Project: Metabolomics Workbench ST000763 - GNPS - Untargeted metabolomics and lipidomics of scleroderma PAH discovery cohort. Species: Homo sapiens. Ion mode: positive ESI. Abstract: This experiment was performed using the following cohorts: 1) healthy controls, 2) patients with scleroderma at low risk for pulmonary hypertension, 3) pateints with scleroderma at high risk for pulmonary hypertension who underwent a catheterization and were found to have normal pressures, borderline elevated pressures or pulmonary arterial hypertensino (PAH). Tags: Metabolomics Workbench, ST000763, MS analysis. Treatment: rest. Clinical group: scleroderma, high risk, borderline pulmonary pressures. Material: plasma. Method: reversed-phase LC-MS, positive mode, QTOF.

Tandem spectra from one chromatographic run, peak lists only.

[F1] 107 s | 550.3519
550.3439 | 1000
548.5470 | 10
533.2935 | 102
491.2402 | 52
477.1887 | 25
447.2510 | 16
438.1938 | 65
437.1848 | 27
435.1668 | 141
413.1940 | 12
379.1069 | 18
309.1481 | 12
297.1370 | 14
237.1638 | 24
229.0003 | 48
184.0740 | 298
133.0631 | 11
125.0003 | 12
119.0866 | 35
86.0958 | 12
60.0654 | 13
59.0631 | 107

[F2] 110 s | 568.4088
568.4065 | 167
510.3548 | 1000
492.3434 | 54
184.0730 | 138

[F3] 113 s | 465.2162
465.2188 | 408
448.3492 | 246
447.3320 | 79
430.3288 | 88
429.3546 | 54
409.1043 | 91
345.1962 | 111
331.1435 | 583
313.1333 | 109
299.1223 | 100
281.1144 | 149
259.0133 | 271
237.1646 | 246
236.1609 | 53
235.1483 | 1000
225.0685 | 93
223.1461 | 93
220.1258 | 344
213.0513 | 159
197.0734 | 86
195.0451 | 71
119.0871 | 74

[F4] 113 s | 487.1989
487.1956 | 1000
470.3848 | 18
469.3977 | 18
469.3213 | 12
452.3857 | 9
434.3737 | 26
428.2867 | 18
426.9642 | 7
416.3518 | 9
367.1406 | 6
353.1277 | 64
335.1993 | 8
219.0542 | 102
171.1376 | 9

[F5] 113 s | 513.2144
513.2128 | 381
457.1506 | 1000

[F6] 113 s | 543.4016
543.3973 | 1000
490.4237 | 18
487.1612 | 314
483.3009 | 10
483.2022 | 26
280.9926 | 28

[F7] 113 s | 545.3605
489.1643 | 62
487.1949 | 39
486.2669 | 1000
485.2746 | 241
446.2262 | 31
340.2939 | 81
339.2876 | 39
146.9796 | 69
104.1057 | 79

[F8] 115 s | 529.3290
529.3276 | 1000
512.4101 | 12
499.7998 | 59
492.3416 | 90
473.1238 | 219
470.3012 | 10
470.2748 | 27
445.2046 | 13
433.2039 | 19
389.1791 | 10
330.2021 | 19
329.2104 | 43
328.2015 | 13
327.2878 | 24
316.9529 | 17
309.2093 | 12
240.1020 | 24
184.0756 | 12
162.9487 | 14
134.0866 | 13
133.0843 | 11
104.1077 | 53

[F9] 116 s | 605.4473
532.2714 | 30
501.2240 | 103
325.2126 | 1000
102.1280 | 65
100.1122 | 48
88.1141 | 33

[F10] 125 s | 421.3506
421.3457 | 1000
404.2364 | 286
385.3126 | 37
379.2553 | 92
362.2334 | 36
361.2241 | 36
361.0538 | 54
338.2206 | 52
338.1668 | 52
330.1770 | 34
326.0303 | 86
319.2035 | 68
300.9887 | 49
257.0040 | 105
239.1490 | 606
217.0361 | 63
185.0812 | 65
177.1086 | 51
157.0123 | 36
133.0836 | 113
133.0651 | 55
89.0636 | 70

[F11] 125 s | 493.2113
493.2136 | 51
433.1551 | 1000
377.0920 | 371
335.1766 | 307
321.0292 | 210
279.1153 | 167
271.2061 | 98
223.0524 | 132
215.1434 | 65

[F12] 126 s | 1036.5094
1036.5088 | 341
548.2994 | 468
531.2729 | 1000
411.1780 | 31
397.1999 | 64
119.0849 | 38

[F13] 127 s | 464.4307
464.4312 | 1000
447.3401 | 142
447.1094 | 41
446.3200 | 53
446.2990 | 244
429.3371 | 106
411.3286 | 75
401.3457 | 48
390.2694 | 88
383.3512 | 25
310.3091 | 258
292.2984 | 432
171.1382 | 695
88.1130 | 683

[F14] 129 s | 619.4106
532.2760 | 139
531.2711 | 37
119.0856 | 35
89.1162 | 203
88.1130 | 1000

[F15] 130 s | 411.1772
411.1807 | 790
370.1912 | 51
369.1306 | 68
351.2253 | 94
351.1997 | 232
327.0782 | 43
310.1693 | 1000
308.1606 | 71
295.1866 | 66
277.1040 | 49
133.0644 | 320

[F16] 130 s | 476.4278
476.4298 | 500
459.2804 | 33
416.2848 | 60
416.2622 | 55
356.2566 | 118
356.2202 | 305
355.2514 | 59
355.2147 | 97
296.1979 | 1000
295.1941 | 522
100.1138 | 111

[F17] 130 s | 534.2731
534.2767 | 947
489.2179 | 59
475.2742 | 35
433.1542 | 1000
377.0905 | 206
321.0335 | 71
244.9957 | 57
119.0870 | 54

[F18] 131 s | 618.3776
618.3762 | 1000
558.4432 | 21
531.2734 | 37
88.1136 | 345

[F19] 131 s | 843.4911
843.4944 | 647
783.5488 | 35
783.5114 | 169
783.4860 | 33
783.4068 | 193
727.3478 | 81
588.3917 | 78
587.4001 | 45
587.1795 | 72
355.2828 | 1000

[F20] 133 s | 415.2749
355.2140 | 218
295.1944 | 1000

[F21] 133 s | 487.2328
487.2323 | 1000
469.2227 | 13
452.3793 | 9
446.1237 | 64
430.0941 | 33
367.2343 | 8
341.3074 | 15
307.1908 | 9
281.0685 | 149
235.1089 | 192
219.0569 | 6
217.0975 | 66
197.0098 | 11
151.0528 | 19
149.0340 | 11
146.9821 | 11
133.0420 | 8

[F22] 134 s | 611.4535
594.4809 | 80
576.4705 | 103
558.4592 | 43
551.4335 | 1000
524.3685 | 90
355.2160 | 46
295.1941 | 864

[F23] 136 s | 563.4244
563.4256 | 1000
545.4149 | 19
504.2525 | 279
503.2626 | 64
462.1934 | 16
461.1959 | 17
437.1925 | 22
339.2512 | 41
295.1908 | 10
283.1900 | 58
162.9561 | 13
105.1108 | 14
104.1070 | 54

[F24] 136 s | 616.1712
616.1762 | 1000
614.2072 | 8
557.1647 | 107
337.2292 | 7

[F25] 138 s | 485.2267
429.1618 | 1000
427.3956 | 79
424.9834 | 66
424.9699 | 39
373.0920 | 84
365.2449 | 36
361.0893 | 73
335.1788 | 128
324.3228 | 209
305.2427 | 33
279.1111 | 241
271.2112 | 52
223.0522 | 371
187.1196 | 35

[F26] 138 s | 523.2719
523.2719 | 1000
506.3548 | 15
505.4237 | 175
505.3920 | 67
505.3739 | 44
505.3438 | 74
487.4100 | 124
469.4034 | 100
463.2181 | 57
403.2103 | 198
331.1555 | 48
235.1485 | 71
223.1509 | 10
191.1803 | 36
185.0806 | 45
184.0768 | 79
184.0659 | 39
104.1114 | 40
88.1205 | 12
59.0624 | 243

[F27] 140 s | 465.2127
432.0874 | 81
366.3288 | 38
361.2029 | 93
345.2087 | 59
331.1465 | 1000
299.1039 | 34
281.1093 | 66
251.1443 | 50
237.1646 | 135
236.1518 | 38
235.1472 | 869
225.0716 | 81
225.0566 | 40
223.1496 | 184
222.1353 | 36
220.1237 | 351
197.0728 | 69
131.0856 | 48
119.0844 | 59

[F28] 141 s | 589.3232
589.3268 | 1000
587.4516 | 6
547.3540 | 5
546.3572 | 7
531.2776 | 12
59.0630 | 134

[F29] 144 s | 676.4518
676.4542 | 1000
616.1760 | 645
557.1640 | 19
184.0731 | 183

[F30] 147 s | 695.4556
695.4621 | 1000
693.1307 | 61
659.4875 | 53
637.4461 | 46
635.4474 | 687
635.4000 | 75
635.2645 | 40
635.1768 | 49
634.4355 | 79
633.4236 | 62
610.3217 | 142
580.5370 | 639
554.3320 | 221
100.1119 | 109
59.0625 | 446

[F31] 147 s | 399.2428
349.3099 | 109
339.3033 | 134
339.2175 | 54
339.1954 | 80
339.1751 | 188
327.2196 | 105
321.2124 | 336
310.3100 | 51
299.1602 | 1000
296.3074 | 50
204.9857 | 42
199.0917 | 103
199.0732 | 478
143.1590 | 52
143.0797 | 52
135.1162 | 34
119.0849 | 32
101.1052 | 73
88.1169 | 41
59.0657 | 232
57.0725 | 64

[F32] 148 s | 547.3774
529.4222 | 43
488.2828 | 1000
487.2771 | 161
342.3080 | 65
146.9823 | 35
104.1070 | 96

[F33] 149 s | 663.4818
603.4630 | 1000
381.2360 | 67
321.2102 | 862

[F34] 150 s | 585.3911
585.3886 | 1000
568.3584 | 25
221.1803 | 258
220.1769 | 603
219.1739 | 507

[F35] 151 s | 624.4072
624.4110 | 1000
617.4764 | 41
607.4274 | 32
607.2657 | 24
589.5029 | 24
589.4753 | 46
589.4463 | 16
575.4723 | 8
564.3802 | 62
564.1774 | 39
562.3350 | 31
557.4158 | 31
520.2701 | 22
504.3139 | 7
465.1818 | 14
185.0802 | 9
184.0709 | 34
88.1116 | 9
59.0628 | 217

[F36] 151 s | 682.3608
682.3603 | 1000
637.3037 | 320
581.2406 | 154
525.1780 | 36

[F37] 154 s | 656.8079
656.8082 | 352
654.3288 | 144
648.2989 | 32
640.3109 | 213
639.3115 | 947
638.3067 | 74
637.3026 | 1000
584.2509 | 54
583.2473 | 342
582.2423 | 88
581.2432 | 345
527.1830 | 78
526.1783 | 46
525.1775 | 65

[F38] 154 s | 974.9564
974.9540 | 760
966.4505 | 45
660.2910 | 44
659.2870 | 750
654.3283 | 192
640.3132 | 31
639.3096 | 73
638.3106 | 128
637.3029 | 1000
582.2499 | 33
581.2444 | 110

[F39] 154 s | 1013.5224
1013.5167 | 540
974.9346 | 79
974.9066 | 40
737.4241 | 32
736.4080 | 1000
659.2830 | 52
654.3265 | 212
638.3063 | 82
637.3015 | 922
581.2433 | 109
376.3148 | 33

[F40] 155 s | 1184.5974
1184.5924 | 414
637.3016 | 54
548.2982 | 138
531.2726 | 1000
411.1787 | 32
397.2004 | 62

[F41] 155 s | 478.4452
478.4446 | 1000
461.3633 | 68
418.1884 | 47
397.3405 | 28
88.1129 | 797
88.0769 | 28

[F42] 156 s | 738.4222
738.4185 | 1000
637.3027 | 104
581.2359 | 43
525.1797 | 10
102.1291 | 254
102.0922 | 12
101.1113 | 22
100.1126 | 29

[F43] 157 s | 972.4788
972.4774 | 285
654.3302 | 385
638.3090 | 92
637.3023 | 1000
581.2411 | 176

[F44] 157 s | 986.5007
986.4901 | 492
683.3680 | 31
682.3613 | 1000
676.2639 | 41
660.2898 | 67
659.2754 | 50
654.3268 | 206
638.3082 | 62
637.3034 | 984
581.2371 | 147

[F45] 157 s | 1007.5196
1007.5119 | 183
947.5131 | 100
724.4069 | 837
659.2935 | 34
654.3281 | 270
638.3074 | 64
637.3036 | 1000
581.2382 | 112
371.3019 | 42
370.3020 | 47
369.2986 | 43
88.1141 | 38

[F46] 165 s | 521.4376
504.4137 | 1000
503.4092 | 276
503.3861 | 102
486.4127 | 100
486.3972 | 75
468.3990 | 33
467.3915 | 115
419.3436 | 47
391.3542 | 90
280.2411 | 108
279.2263 | 95
223.1693 | 51
184.0729 | 62
145.1001 | 68
102.1284 | 31

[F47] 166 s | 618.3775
618.3760 | 1000
531.2727 | 126
397.2018 | 20
119.0852 | 23
88.1136 | 509
88.0768 | 23

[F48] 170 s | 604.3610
604.3624 | 1000
587.4624 | 16
586.4381 | 6
568.4029 | 7
563.2301 | 12
559.3059 | 14
559.2671 | 9
544.3750 | 13
544.2712 | 6
531.2731 | 90
519.4051 | 9
500.1437 | 6
463.3394 | 16
397.2898 | 6
397.1945 | 12
324.2828 | 42
323.2779 | 49
263.1254 | 12
184.0710 | 17
119.0882 | 24
88.1126 | 14
74.0979 | 148

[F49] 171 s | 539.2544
539.2538 | 1000
522.4266 | 28
521.3796 | 30
504.4077 | 8
483.1904 | 127
479.1968 | 10
253.1222 | 41
231.0781 | 57
185.0770 | 10
184.0726 | 47
175.0156 | 67
159.0802 | 249
145.0649 | 8
144.0561 | 13
141.0700 | 12
133.0647 | 8
131.0854 | 31
131.0494 | 13
107.0496 | 36
104.1070 | 11

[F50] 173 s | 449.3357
431.3557 | 272
414.3521 | 100
414.2960 | 133
389.3551 | 32
389.2312 | 291
389.0224 | 129
366.2028 | 94
366.1520 | 63
238.9453 | 51
126.0644 | 37
123.0797 | 73
59.0631 | 1000

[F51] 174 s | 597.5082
597.5033 | 439
580.5146 | 86
580.4936 | 143
579.4991 | 570
579.4455 | 68
562.4899 | 1000
561.4979 | 55
561.4763 | 142
544.4796 | 283
537.3086 | 49
537.2759 | 181
497.3423 | 85
455.1375 | 493
420.3942 | 49
407.3811 | 43
403.1990 | 48
317.2659 | 256
299.2625 | 154
281.2466 | 494
279.2330 | 130
263.2385 | 268
59.0635 | 561

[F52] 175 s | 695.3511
695.3500 | 1000
635.4741 | 50
635.4524 | 173
635.3994 | 34
635.3138 | 32
635.1652 | 26
633.1669 | 9
580.5367 | 234
579.5300 | 33
553.2576 | 28
408.2594 | 14
355.2087 | 32
123.1153 | 8
100.1113 | 10
59.0632 | 63

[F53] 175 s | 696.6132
696.6130 | 1000
694.3653 | 26
678.4927 | 8
658.4349 | 33
636.4847 | 45
636.4556 | 69
636.4150 | 24
581.5452 | 63
581.5214 | 29
413.2624 | 7
355.2054 | 6
317.2758 | 23
309.2844 | 9
309.2733 | 6
281.2524 | 12
281.2410 | 8
100.1130 | 132
83.0876 | 9
59.0627 | 10

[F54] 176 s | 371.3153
371.3116 | 930
355.0799 | 106
355.0666 | 194
354.3400 | 540
353.2971 | 335
336.2733 | 69
310.3120 | 297
284.2937 | 63
284.1623 | 158
266.9980 | 659
204.9817 | 134
159.0209 | 71
129.0536 | 199
111.0423 | 138
102.1299 | 38
101.0653 | 75
101.0615 | 94
100.1180 | 94
89.1183 | 89
88.1150 | 1000
73.0459 | 32
59.0637 | 392

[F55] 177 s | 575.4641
575.4641 | 1000
557.4799 | 73
557.4518 | 219
539.4450 | 109
531.2613 | 43
521.4244 | 60
515.3361 | 73
475.3791 | 41
433.1535 | 997
431.7828 | 44
377.0899 | 193
335.2005 | 34
335.1765 | 176
321.0275 | 59
279.1130 | 49
271.2117 | 79
223.0525 | 50
215.1450 | 37

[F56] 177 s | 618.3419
531.2723 | 257
119.0862 | 48
88.1136 | 1000
88.0765 | 43

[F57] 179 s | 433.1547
433.1519 | 1000
416.2516 | 108
416.2174 | 776
415.3539 | 108
377.0893 | 327
373.2412 | 120
373.2291 | 51
360.1916 | 101
350.1969 | 132
350.1665 | 265
321.0287 | 32
283.2704 | 30
282.1467 | 59
223.0550 | 198
163.0282 | 90
136.0829 | 41
120.0893 | 132
119.0860 | 126
117.0654 | 38
84.0844 | 65
57.0712 | 100

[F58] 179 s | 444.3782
444.3789 | 1000
427.3871 | 21
427.3681 | 39
427.3419 | 50
427.3062 | 92
427.2909 | 35
427.2447 | 25
426.3869 | 14
409.3609 | 21
408.3882 | 62
399.2535 | 114
391.3601 | 27
381.3715 | 47
363.3580 | 46
324.2270 | 68
315.1793 | 58
185.1223 | 19
177.1152 | 32
175.9244 | 23
163.1481 | 13
123.1187 | 15
59.0631 | 323

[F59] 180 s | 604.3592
604.3617 | 1000
602.6138 | 18
602.5375 | 23
587.3210 | 201
544.3740 | 31
531.2645 | 133
475.2073 | 12
445.3444 | 8
436.1684 | 12
435.1698 | 23
353.1786 | 11
351.1775 | 7
323.2820 | 13
263.1297 | 18
213.1002 | 8
210.1538 | 8
183.0461 | 8
119.0824 | 20
88.1122 | 11
74.0981 | 141
59.0620 | 14

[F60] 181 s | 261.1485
219.0746 | 76
201.0617 | 216
201.0287 | 73
200.0554 | 195
160.0341 | 334
160.0098 | 65
159.9964 | 163
159.0471 | 65
159.0320 | 251
158.9957 | 299
141.0297 | 41
141.0020 | 140
140.9602 | 163
140.0015 | 345
117.9930 | 56
102.1295 | 70
99.9789 | 253
98.9758 | 1000

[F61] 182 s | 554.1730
537.4572 | 47
537.3053 | 52
537.1700 | 56
537.1359 | 92
519.1369 | 36
503.1063 | 33
445.1191 | 53
420.1881 | 251
419.1870 | 54
371.1013 | 1000
355.0691 | 750
341.0095 | 89
281.0484 | 245
266.9962 | 224
223.0647 | 267
207.0337 | 138
184.0741 | 58
73.0473 | 33

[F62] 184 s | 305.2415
305.2449 | 1000
288.1431 | 77
222.1102 | 23
204.0430 | 86
187.1077 | 83
186.0791 | 62
185.0275 | 21
184.9729 | 144
179.0605 | 81
157.0123 | 57
149.0754 | 55
145.1008 | 18
113.0575 | 113
98.9751 | 30
88.1133 | 106
59.0642 | 41

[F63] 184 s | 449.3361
431.3492 | 71
417.1563 | 174
414.3383 | 42
389.2693 | 138
389.2493 | 386
371.1973 | 79
367.2829 | 1000
361.0983 | 52
348.1984 | 38
315.2325 | 79
285.1651 | 104
243.0210 | 216
197.0536 | 38
165.0271 | 35
147.0823 | 41
137.0211 | 32
117.0091 | 94
104.9925 | 72
88.1110 | 58
84.0833 | 38
59.0626 | 628
